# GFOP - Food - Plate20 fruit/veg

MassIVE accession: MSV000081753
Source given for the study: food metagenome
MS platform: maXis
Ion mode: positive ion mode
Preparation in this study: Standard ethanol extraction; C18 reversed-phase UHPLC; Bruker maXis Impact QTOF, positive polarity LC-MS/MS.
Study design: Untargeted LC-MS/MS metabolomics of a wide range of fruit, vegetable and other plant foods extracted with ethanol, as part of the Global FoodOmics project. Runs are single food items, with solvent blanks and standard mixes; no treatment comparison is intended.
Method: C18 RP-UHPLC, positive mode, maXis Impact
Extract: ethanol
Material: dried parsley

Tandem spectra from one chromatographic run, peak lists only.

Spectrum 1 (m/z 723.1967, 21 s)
104.0698, int 3 | 276.1453, int 3 | 381.0788, int 100 | 382.0833, int 17 | 383.0816, int 10 | 622.0311, int 7

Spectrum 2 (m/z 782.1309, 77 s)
144.0805, int 100 | 145.0816, int 9 | 161.1084, int 20 | 162.1098, int 5 | 622.0265, int 18 | 623.0286, int 4

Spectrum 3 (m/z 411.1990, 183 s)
265.1140, int 3 | 409.1286, int 4 | 409.1857, int 27 | 411.1985, int 100

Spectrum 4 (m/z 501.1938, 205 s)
105.0710, int 3 | 140.0674, int 6 | 147.0413, int 3 | 173.0731, int 3 | 175.1504, int 3 | 208.1342, int 3 | 274.2251, int 3 | 317.0815, int 4 | 320.1872, int 3 | 320.2218, int 21 | 321.2248, int 8 | 335.0941, int 3 | 336.0958, int 3 | 369.1458, int 4 | 473.1626, int 100 | 474.1636, int 18 | 475.1719, int 5 | 499.2063, int 4 | 501.1939, int 79

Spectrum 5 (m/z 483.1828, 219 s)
115.0395, int 2 | 120.0781, int 2 | 135.1168, int 3 | 184.0687, int 2 | 237.0715, int 2 | 287.1618, int 2 | 333.0811, int 4 | 335.0989, int 6 | 351.1450, int 3 | 480.1840, int 2 | 481.1694, int 6 | 481.2643, int 34 | 483.1836, int 100

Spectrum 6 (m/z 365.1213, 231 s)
116.1019, int 3 | 121.0630, int 3 | 124.0760, int 4 | 137.0951, int 4 | 161.0962, int 6 | 184.1691, int 77 | 185.0401, int 5 | 185.1752, int 12 | 202.1810, int 12 | 203.0671, int 10 | 203.1837, int 5 | 204.0698, int 3 | 208.0954, int 3 | 241.0935, int 3 | 277.0552, int 3 | 365.1205, int 100

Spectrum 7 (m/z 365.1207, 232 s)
105.0699, int 6 | 120.0791, int 7 | 131.0841, int 4 | 133.1000, int 6 | 137.0589, int 5 | 147.0399, int 4 | 161.0943, int 13 | 184.1708, int 25 | 185.0434, int 6 | 185.1724, int 5 | 202.1823, int 4 | 203.0697, int 12 | 250.0422, int 5 | 365.1213, int 100

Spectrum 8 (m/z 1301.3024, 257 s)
271.0598, int 80 | 272.0633, int 13 | 519.1140, int 11 | 520.1170, int 3 | 565.1554, int 2 | 651.1561, int 100 | 652.1596, int 34 | 653.1620, int 9

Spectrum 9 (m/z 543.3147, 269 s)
102.0680, int 3 | 153.1345, int 3 | 166.0834, int 7 | 203.0530, int 5 | 271.0610, int 30 | 272.0654, int 4 | 287.1244, int 5 | 363.2520, int 15 | 364.2581, int 4 | 365.2638, int 10 | 513.3110, int 4 | 541.2634, int 24 | 543.3126, int 100

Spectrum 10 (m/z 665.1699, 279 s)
95.0855, int 4 | 109.1001, int 4 | 121.0976, int 4 | 123.1173, int 3 | 127.0376, int 4 | 135.1152, int 5 | 137.1361, int 3 | 141.0156, int 3 | 145.0473, int 3 | 147.0449, int 4 | 147.1146, int 3 | 149.1306, int 4 | 163.0598, int 5 | 163.1479, int 3 | 184.0729, int 8 | 271.0596, int 85 | 271.2411, int 5 | 272.0643, int 13 | 273.2614, int 4 | 289.2531, int 8 | 291.2700, int 7 | 301.0698, int 20 | 302.0760, int 5 | 307.2645, int 8 | 391.0064, int 3 | 622.0305, int 100 | 623.0294, int 9 | 663.2413, int 3

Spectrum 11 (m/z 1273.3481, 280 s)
271.0608, int 3 | 301.0703, int 100 | 302.0739, int 18 | 303.0767, int 2 | 505.1332, int 9 | 506.1395, int 2 | 637.1770, int 51 | 638.1800, int 18 | 639.1800, int 5

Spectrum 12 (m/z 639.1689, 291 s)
127.0399, int 6 | 147.0443, int 21 | 184.0728, int 15 | 186.0248, int 5 | 249.0667, int 5 | 271.0623, int 28 | 272.0632, int 32 | 273.0627, int 19 | 274.0749, int 9 | 301.0712, int 100 | 302.0710, int 15 | 305.0244, int 6 | 311.0719, int 6 | 315.0862, int 5 | 331.0841, int 8 | 411.1017, int 7 | 413.1211, int 16 | 414.1127, int 9 | 457.1343, int 6 | 475.1203, int 91 | 476.1247, int 17 | 477.1163, int 7 | 493.1328, int 9 | 495.1228, int 8 | 577.1651, int 12 | 637.2730, int 6 | 639.1715, int 83
